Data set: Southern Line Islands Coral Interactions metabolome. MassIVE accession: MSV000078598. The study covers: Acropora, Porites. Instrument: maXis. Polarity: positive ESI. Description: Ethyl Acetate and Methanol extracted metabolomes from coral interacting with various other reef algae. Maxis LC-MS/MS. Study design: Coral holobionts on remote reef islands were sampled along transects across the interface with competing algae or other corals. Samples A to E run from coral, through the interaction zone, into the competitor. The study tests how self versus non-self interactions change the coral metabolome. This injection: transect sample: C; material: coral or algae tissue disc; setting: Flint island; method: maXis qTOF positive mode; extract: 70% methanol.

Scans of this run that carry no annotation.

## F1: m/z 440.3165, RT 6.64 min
121.0647; 329 | 125.0024; 314 | 142.0304; 336 | 181.0277; 357 | 193.1182; 407 | 205.0975; 336 | 220.1281; 350 | 258.2757; 614 | 262.9356; 329 | 266.2838; 1000 | 279.1934; 471 | 281.1523; 336 | 356.8639; 322 | 438.2992; 350

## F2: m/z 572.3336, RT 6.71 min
98.9875; 295 | 104.1052; 532 | 109.1028; 260 | 173.0962; 289 | 184.0719; 462 | 275.0452; 260 | 309.1764; 260 | 315.2698; 266 | 347.1625; 283 | 354.1992; 277 | 445.2657; 1000 | 468.7593; 272 | 484.2703; 266 | 504.3387; 393

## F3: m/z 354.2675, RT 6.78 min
107.0895; 385 | 109.1008; 585 | 137.0697; 333 | 144.9958; 348 | 150.1023; 326 | 182.1165; 956 | 184.0745; 682 | 187.1331; 393 | 192.9579; 563 | 200.1301; 1000 | 201.1350; 393 | 207.1235; 378 | 221.9924; 355 | 240.9193; 415

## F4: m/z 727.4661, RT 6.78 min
104.1079; 317 | 150.1437; 273 | 283.9694; 261 | 372.2231; 286 | 376.2543; 373 | 392.3045; 255 | 393.2078; 280 | 423.2623; 273 | 447.2900; 329 | 504.3282; 360 | 505.3344; 478 | 517.3192; 404 | 551.7762; 267 | 727.4681; 1000

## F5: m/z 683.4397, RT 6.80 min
98.9758; 126 | 104.1066; 221 | 196.0083; 135 | 256.3040; 132 | 268.1737; 135 | 350.2253; 129 | 382.0831; 132 | 496.7895; 171 | 501.8283; 129 | 505.1823; 147 | 516.8530; 147 | 538.7310; 153 | 659.6535; 188 | 683.4302; 1000

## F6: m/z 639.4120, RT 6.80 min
104.1074; 148 | 115.0933; 121 | 119.8518; 140 | 143.1070; 118 | 230.1618; 135 | 423.2255; 129 | 500.5006; 121 | 504.3349; 195 | 545.6315; 129 | 595.2440; 132 | 596.2496; 126 | 597.2465; 170 | 599.2553; 135 | 639.4068; 1000

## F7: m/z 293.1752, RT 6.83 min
104.1068; 1000 | 125.0008; 372 | 131.0395; 405 | 133.9904; 355 | 135.0731; 372 | 164.9769; 636 | 170.9220; 380 | 173.0885; 372 | 174.9782; 388 | 184.0702; 488 | 206.0365; 463 | 221.0061; 529 | 233.9152; 463 | 280.0775; 388

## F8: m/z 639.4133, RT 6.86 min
104.1056; 119 | 125.0870; 106 | 134.0687; 106 | 173.0571; 121 | 207.9837; 139 | 336.1852; 103 | 377.2123; 124 | 381.1655; 106 | 471.7864; 121 | 504.3483; 183 | 514.1011; 103 | 524.8383; 129 | 618.3629; 119 | 639.4108; 1000

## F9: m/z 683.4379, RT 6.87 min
268.1247; 142 | 291.2463; 145 | 345.1630; 142 | 348.2204; 145 | 375.2587; 145 | 437.2694; 157 | 444.7426; 139 | 481.3318; 151 | 497.2773; 142 | 507.2183; 260 | 514.6606; 160 | 525.2256; 175 | 640.8145; 163 | 683.4304; 1000

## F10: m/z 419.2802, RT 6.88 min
145.9975; 261 | 146.9834; 600 | 192.9606; 267 | 208.1013; 267 | 210.1160; 261 | 221.0612; 390 | 221.1036; 236 | 263.2003; 236 | 294.1440; 236 | 297.3031; 251 | 346.2103; 236 | 403.3000; 246 | 417.2577; 395 | 419.2760; 1000

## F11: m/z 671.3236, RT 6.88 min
108.0845; 260 | 123.0408; 299 | 203.0436; 243 | 265.0094; 458 | 273.1210; 249 | 279.1003; 288 | 283.0224; 831 | 388.2780; 288 | 389.3041; 378 | 392.3438; 305 | 413.2491; 254 | 491.2508; 333 | 511.5723; 260 | 671.3160; 1000

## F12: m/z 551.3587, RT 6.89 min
104.1096; 122 | 138.0640; 68 | 165.0535; 71 | 184.0768; 94 | 241.0088; 77 | 279.1534; 129 | 293.1681; 74 | 309.2010; 72 | 317.1291; 68 | 349.6591; 71 | 383.1924; 68 | 460.9464; 102 | 500.2286; 69 | 551.3577; 1000

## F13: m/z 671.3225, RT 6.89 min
177.0026; 380 | 265.0051; 462 | 283.0223; 707 | 389.2985; 685 | 403.2910; 304 | 429.2943; 364 | 491.2473; 413 | 492.2643; 261 | 509.2534; 451 | 572.8051; 255 | 573.1433; 261 | 580.0060; 304 | 590.8024; 277 | 671.3158; 1000

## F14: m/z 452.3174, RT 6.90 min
99.9821; 346 | 209.9919; 454 | 219.0986; 377 | 229.0910; 354 | 255.0817; 354 | 280.3005; 1000 | 281.3009; 669 | 295.2270; 377 | 298.3060; 385 | 298.3506; 385 | 316.8810; 377 | 365.0997; 369 | 404.1997; 362 | 407.1903; 369

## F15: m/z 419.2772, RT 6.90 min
50.9292; 303 | 93.0689; 280 | 133.0956; 257 | 142.0636; 286 | 146.9812; 411 | 149.0263; 263 | 157.1047; 292 | 214.1190; 332 | 234.1129; 320 | 294.1405; 286 | 298.0826; 286 | 313.0662; 274 | 353.1774; 292 | 419.2741; 1000

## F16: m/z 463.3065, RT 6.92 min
150.0685; 166 | 168.0821; 238 | 223.1266; 103 | 233.1182; 100 | 238.1162; 100 | 273.1638; 124 | 348.0607; 111 | 378.2179; 103 | 401.1644; 201 | 402.1816; 127 | 402.2734; 103 | 418.4890; 118 | 461.2638; 155 | 463.3031; 1000

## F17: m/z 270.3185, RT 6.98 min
76.0514; 385 | 98.9849; 395 | 99.0458; 816 | 100.0877; 449 | 112.9870; 413 | 125.1360; 440 | 127.0132; 449 | 138.9613; 385 | 139.1139; 385 | 154.0662; 449 | 157.1049; 542 | 171.1061; 1000 | 189.0329; 431 | 219.0900; 422

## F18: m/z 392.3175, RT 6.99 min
123.1182; 411 | 149.0250; 1000 | 161.0686; 393 | 170.0152; 491 | 203.0988; 402 | 229.0822; 411 | 243.0991; 464 | 271.8629; 393 | 277.1389; 491 | 280.2721; 473 | 304.2655; 402 | 331.2334; 438 | 333.1887; 393 | 383.1538; 420

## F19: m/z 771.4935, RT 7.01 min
237.1529; 803 | 294.9298; 591 | 334.1302; 667 | 347.2407; 1000 | 354.8253; 864 | 406.3034; 636 | 419.1734; 561 | 478.8593; 591 | 639.2841; 621 | 649.7382; 561 | 652.0181; 591 | 655.7181; 758 | 694.3996; 636 | 728.4359; 545

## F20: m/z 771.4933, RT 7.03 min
104.1035; 179 | 183.2141; 226 | 184.0718; 163 | 275.2401; 198 | 278.1701; 159 | 294.1680; 179 | 368.2135; 202 | 374.2532; 179 | 419.1854; 175 | 447.2520; 198 | 612.7384; 171 | 627.9517; 278 | 645.6808; 179 | 771.4844; 1000

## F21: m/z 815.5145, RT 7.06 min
101.0597; 156 | 142.9450; 172 | 205.1232; 214 | 226.9542; 219 | 278.1734; 160 | 288.9175; 151 | 352.6952; 185 | 357.1497; 240 | 396.3752; 160 | 464.2941; 160 | 666.7520; 151 | 703.0747; 156 | 739.6461; 151 | 815.5129; 1000

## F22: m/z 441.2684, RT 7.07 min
123.0871; 592 | 151.0694; 605 | 153.0918; 645 | 222.1258; 619 | 267.7956; 684 | 272.1515; 1000 | 279.1555; 697 | 287.1880; 579 | 299.1247; 631 | 344.7490; 645 | 351.0674; 631 | 359.0026; 671 | 385.0883; 579 | 391.3127; 684

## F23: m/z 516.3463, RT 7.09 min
123.0474; 183 | 125.0646; 191 | 135.1146; 179 | 161.1316; 179 | 175.1395; 214 | 235.1356; 324 | 265.1509; 191 | 293.1754; 214 | 301.1504; 275 | 457.2685; 1000 | 458.2768; 202 | 459.2782; 313 | 473.2787; 183 | 485.3529; 202

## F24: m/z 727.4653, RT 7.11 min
270.3217; 103 | 302.1619; 158 | 315.1230; 124 | 349.1535; 128 | 349.1796; 103 | 381.1773; 112 | 390.9459; 112 | 416.8583; 107 | 439.1740; 105 | 451.8521; 114 | 465.2471; 110 | 487.7725; 126 | 617.2748; 107 | 727.4601; 1000

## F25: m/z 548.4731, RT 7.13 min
130.0707; 116 | 133.0864; 205 | 134.0941; 114 | 149.0192; 147 | 217.1265; 114 | 268.1314; 147 | 270.3153; 1000 | 271.3194; 281 | 284.3365; 118 | 301.1390; 134 | 411.2289; 112 | 481.1400; 116 | 487.2851; 194 | 488.2761; 114

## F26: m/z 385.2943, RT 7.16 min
109.1016; 312 | 121.0641; 274 | 123.0772; 318 | 147.1132; 293 | 153.0624; 318 | 167.1107; 299 | 263.9210; 312 | 280.8722; 293 | 297.2774; 516 | 298.2959; 299 | 334.0502; 293 | 365.2369; 382 | 383.1226; 299 | 385.2935; 1000

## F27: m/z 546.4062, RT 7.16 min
106.1155; 500 | 133.0851; 711 | 137.1303; 500 | 187.0393; 490 | 247.2088; 625 | 270.3141; 914 | 286.3119; 586 | 291.2303; 481 | 293.1517; 894 | 293.1739; 519 | 341.3120; 625 | 487.2747; 1000 | 488.2853; 856 | 544.3430; 529

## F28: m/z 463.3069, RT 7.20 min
127.0422; 41 | 165.0458; 34 | 172.0713; 33 | 194.9340; 32 | 294.3141; 326 | 295.0048; 35 | 295.3193; 94 | 309.2430; 35 | 337.1642; 46 | 354.8251; 40 | 377.1822; 37 | 392.2944; 42 | 425.2216; 33 | 463.3035; 1000

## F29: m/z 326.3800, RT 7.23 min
67.9777; 159 | 95.0881; 135 | 117.0681; 135 | 119.0848; 373 | 137.0987; 147 | 156.0984; 122 | 170.9530; 156 | 172.9548; 138 | 185.2048; 125 | 186.1893; 153 | 186.2216; 391 | 193.0517; 131 | 214.9118; 128 | 326.3789; 1000

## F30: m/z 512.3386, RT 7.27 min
123.0453; 359 | 153.0919; 383 | 155.0113; 742 | 193.0879; 383 | 216.1305; 367 | 254.2878; 383 | 282.3134; 523 | 283.2990; 375 | 286.3047; 391 | 390.2377; 367 | 449.2336; 461 | 452.2666; 438 | 475.8111; 398 | 510.5639; 1000

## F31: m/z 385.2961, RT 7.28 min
103.9574; 196 | 109.0676; 227 | 109.1029; 188 | 121.0641; 196 | 123.0453; 365 | 151.0964; 200 | 167.0001; 204 | 167.1112; 185 | 176.1129; 192 | 215.0200; 188 | 221.0771; 188 | 276.1182; 500 | 289.2019; 204 | 385.2935; 1000

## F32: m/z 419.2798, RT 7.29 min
121.0663; 136 | 123.0475; 125 | 127.0401; 131 | 147.1228; 139 | 200.0160; 125 | 205.9936; 128 | 227.1012; 128 | 284.0633; 125 | 360.2105; 125 | 371.3941; 159 | 393.2117; 136 | 405.2330; 128 | 417.3035; 170 | 419.2771; 1000

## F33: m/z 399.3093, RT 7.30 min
119.0817; 264 | 121.0758; 218 | 127.0804; 171 | 129.0512; 154 | 136.1183; 175 | 177.1312; 150 | 211.0403; 196 | 235.9499; 193 | 247.1969; 154 | 286.3051; 214 | 293.1891; 171 | 311.2932; 764 | 312.2977; 243 | 399.3063; 1000

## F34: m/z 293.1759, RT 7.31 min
99.0472; 837 | 118.9218; 752 | 120.9393; 410 | 136.9331; 1000 | 146.0120; 393 | 147.1170; 385 | 147.9689; 427 | 154.9442; 658 | 161.1468; 573 | 175.9517; 419 | 198.9646; 385 | 231.0503; 402 | 231.1078; 427 | 259.0931; 410

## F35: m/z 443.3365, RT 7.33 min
106.0314; 174 | 123.0783; 151 | 137.0976; 141 | 151.1159; 141 | 169.0924; 174 | 177.1153; 148 | 182.1192; 161 | 211.9548; 135 | 221.0829; 155 | 240.8636; 161 | 325.2331; 148 | 325.3300; 138 | 441.1946; 138 | 443.3375; 1000

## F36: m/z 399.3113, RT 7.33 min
116.1140; 472 | 119.0990; 464 | 155.0038; 376 | 185.0370; 376 | 198.0224; 408 | 242.0853; 384 | 258.0274; 440 | 286.3105; 504 | 296.2985; 520 | 311.2913; 752 | 312.2985; 592 | 354.0758; 416 | 360.0631; 464 | 399.3088; 1000

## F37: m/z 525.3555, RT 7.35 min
130.1637; 244 | 133.0853; 214 | 186.1297; 206 | 194.1374; 187 | 246.8778; 198 | 311.2554; 198 | 341.3039; 191 | 382.6551; 214 | 441.0359; 218 | 462.3835; 198 | 522.3847; 256 | 522.4133; 290 | 522.6024; 252 | 525.3552; 1000

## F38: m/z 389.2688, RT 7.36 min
107.0688; 275 | 124.0850; 281 | 148.1132; 456 | 149.0247; 292 | 162.9532; 269 | 165.1660; 287 | 167.1054; 257 | 176.1044; 1000 | 222.9452; 263 | 228.0349; 327 | 276.1277; 643 | 291.1580; 310 | 371.2635; 275 | 373.3141; 257

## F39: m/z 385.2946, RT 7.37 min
110.9735; 233 | 121.1005; 413 | 125.1337; 206 | 133.0634; 193 | 134.0966; 462 | 138.0874; 220 | 176.1183; 242 | 192.9633; 273 | 254.1543; 202 | 257.0691; 211 | 265.1541; 193 | 322.3071; 197 | 326.1453; 233 | 385.2931; 1000

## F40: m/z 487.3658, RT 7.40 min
161.0911; 750 | 174.0848; 875 | 195.0979; 786 | 248.1833; 803 | 267.1249; 875 | 311.1884; 875 | 337.1233; 750 | 359.2585; 803 | 365.1717; 946 | 401.1641; 1000 | 407.1459; 768 | 419.1689; 768 | 420.2575; 786 | 485.2806; 786

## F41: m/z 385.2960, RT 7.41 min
58.9291; 65 | 107.0502; 60 | 109.0695; 66 | 148.1134; 60 | 157.0397; 60 | 157.8164; 79 | 176.1078; 69 | 184.0705; 65 | 210.1648; 100 | 275.0846; 71 | 283.3187; 75 | 284.9727; 64 | 383.3324; 65 | 385.2916; 1000

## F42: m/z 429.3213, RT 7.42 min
98.1063; 303 | 120.0827; 352 | 127.0735; 317 | 129.0759; 352 | 139.0737; 359 | 158.9582; 303 | 193.0816; 345 | 241.0148; 317 | 300.8446; 324 | 311.2984; 408 | 328.9727; 373 | 339.2351; 303 | 373.2255; 317 | 429.3182; 1000

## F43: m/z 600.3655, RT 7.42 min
75.0238; 275 | 105.0661; 293 | 115.0696; 275 | 129.0714; 287 | 260.1576; 305 | 286.3047; 323 | 292.1265; 317 | 325.1723; 281 | 470.2580; 281 | 473.3029; 1000 | 474.2916; 425 | 511.4278; 329 | 532.3688; 856 | 533.3790; 371

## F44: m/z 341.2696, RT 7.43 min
104.1116; 131 | 115.0676; 150 | 123.1202; 174 | 124.9978; 168 | 127.0085; 134 | 134.0617; 159 | 145.1066; 162 | 153.0597; 146 | 173.0046; 168 | 184.0851; 128 | 195.1702; 156 | 235.1371; 134 | 328.0386; 140 | 341.2678; 1000

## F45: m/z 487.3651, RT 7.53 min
104.1055; 174 | 125.0647; 174 | 145.1210; 230 | 209.1506; 170 | 229.1965; 177 | 241.1417; 170 | 248.0862; 196 | 321.1718; 219 | 347.2702; 219 | 359.2213; 264 | 359.2666; 189 | 377.8425; 215 | 440.2231; 193 | 487.3614; 1000

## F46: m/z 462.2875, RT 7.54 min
160.0647; 473 | 181.1232; 536 | 203.1327; 518 | 207.1091; 473 | 239.1338; 473 | 249.1296; 709 | 255.1008; 500 | 290.1375; 682 | 290.9950; 536 | 350.1621; 536 | 400.2474; 791 | 402.2773; 864 | 460.2707; 646 | 462.2869; 1000

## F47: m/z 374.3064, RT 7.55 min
97.0290; 860 | 119.0186; 719 | 125.0580; 842 | 136.1105; 719 | 143.0926; 790 | 145.1066; 772 | 164.1138; 895 | 170.1162; 754 | 190.0493; 1000 | 192.9854; 807 | 199.9764; 684 | 236.8647; 684 | 264.1237; 825 | 316.2401; 965

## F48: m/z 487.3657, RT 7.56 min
55.9042; 161 | 109.1014; 151 | 136.9857; 175 | 164.9231; 144 | 179.1047; 161 | 193.0791; 186 | 266.1338; 137 | 345.6660; 144 | 349.7149; 197 | 367.2167; 147 | 401.2490; 144 | 403.2726; 140 | 427.3172; 147 | 487.3636; 1000

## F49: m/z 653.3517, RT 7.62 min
374.3076; 362 | 375.3037; 411 | 376.3172; 631 | 377.3170; 539 | 449.3252; 354 | 503.2782; 340 | 550.1829; 376 | 550.3416; 369 | 575.3022; 667 | 610.3610; 390 | 611.3940; 404 | 651.2519; 376 | 651.3221; 411 | 653.3456; 1000

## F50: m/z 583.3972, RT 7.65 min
159.0993; 643 | 174.1101; 1000 | 186.1325; 571 | 225.1237; 600 | 233.1760; 671 | 233.8238; 714 | 301.1385; 571 | 310.1819; 557 | 505.3209; 571 | 553.1937; 629 | 580.3179; 643 | 580.3959; 586 | 581.3243; 671 | 581.4044; 857

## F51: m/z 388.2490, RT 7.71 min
107.0481; 185 | 134.0988; 178 | 148.1087; 404 | 149.0955; 424 | 152.1109; 222 | 159.1018; 182 | 176.1086; 1000 | 194.1158; 434 | 212.1317; 215 | 216.1037; 202 | 225.1379; 182 | 276.1214; 913 | 341.1761; 323 | 388.2460; 606

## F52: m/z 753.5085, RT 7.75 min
220.1635; 150 | 241.0706; 121 | 256.1350; 141 | 341.1708; 127 | 383.2041; 115 | 386.1983; 118 | 386.9575; 156 | 388.2423; 1000 | 394.3174; 112 | 441.2907; 118 | 491.3831; 115 | 498.3297; 135 | 531.8511; 130 | 545.1246; 124

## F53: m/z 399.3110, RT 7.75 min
95.0280; 251 | 112.1212; 228 | 123.0783; 223 | 127.0221; 288 | 144.0155; 246 | 149.1333; 205 | 181.1214; 214 | 233.2428; 214 | 245.1981; 209 | 277.1817; 214 | 308.2079; 233 | 309.2780; 223 | 383.2158; 219 | 399.3100; 1000

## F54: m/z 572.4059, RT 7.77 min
149.0944; 390 | 157.1040; 491 | 177.0968; 424 | 177.1179; 508 | 186.1244; 1000 | 233.1759; 458 | 251.1364; 398 | 273.0092; 381 | 274.1812; 398 | 309.1486; 407 | 425.2176; 390 | 503.4256; 432 | 508.8210; 390 | 511.2348; 407

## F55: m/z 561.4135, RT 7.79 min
108.0838; 1000 | 175.1263; 552 | 195.1453; 586 | 211.1385; 506 | 231.1229; 483 | 415.7816; 517 | 474.7130; 483 | 492.3983; 529 | 501.3179; 850 | 502.3141; 494 | 514.2813; 483 | 553.2542; 540 | 559.3608; 644 | 559.4369; 506

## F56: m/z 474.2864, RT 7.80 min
137.1325; 483 | 174.1227; 712 | 175.1143; 390 | 201.1603; 432 | 202.1216; 1000 | 238.1424; 966 | 251.1648; 432 | 280.1566; 458 | 302.1379; 907 | 319.1420; 432 | 324.7379; 424 | 347.2569; 407 | 413.3664; 458 | 414.2556; 644

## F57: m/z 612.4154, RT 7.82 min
117.0896; 600 | 121.1012; 625 | 175.1131; 600 | 197.1271; 688 | 199.1526; 912 | 206.1363; 600 | 264.9337; 612 | 271.8625; 625 | 333.2775; 1000 | 335.1566; 662 | 377.8385; 625 | 460.2500; 688 | 528.5879; 600 | 610.4118; 612

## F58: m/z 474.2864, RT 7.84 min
144.8334; 305 | 165.0895; 428 | 202.1236; 1000 | 203.1337; 299 | 205.1002; 318 | 220.1323; 526 | 220.9466; 299 | 238.1430; 624 | 302.1360; 416 | 317.1795; 312 | 362.1533; 416 | 456.1472; 312 | 459.2470; 331 | 474.2849; 520

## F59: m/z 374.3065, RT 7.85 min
95.0871; 427 | 109.1007; 293 | 121.1046; 344 | 123.0822; 510 | 171.0597; 261 | 179.1437; 1000 | 209.1236; 293 | 245.1823; 280 | 255.1006; 325 | 261.2341; 325 | 321.2440; 707 | 335.2039; 350 | 342.1299; 331 | 374.3026; 885

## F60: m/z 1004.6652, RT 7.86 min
220.9348; 89 | 333.2826; 99 | 343.2242; 103 | 370.8454; 99 | 374.3018; 1000 | 375.1852; 87 | 375.2504; 276 | 375.3042; 372 | 376.3102; 125 | 377.2674; 103 | 379.1975; 95 | 610.3850; 89 | 654.3979; 99 | 724.8618; 101
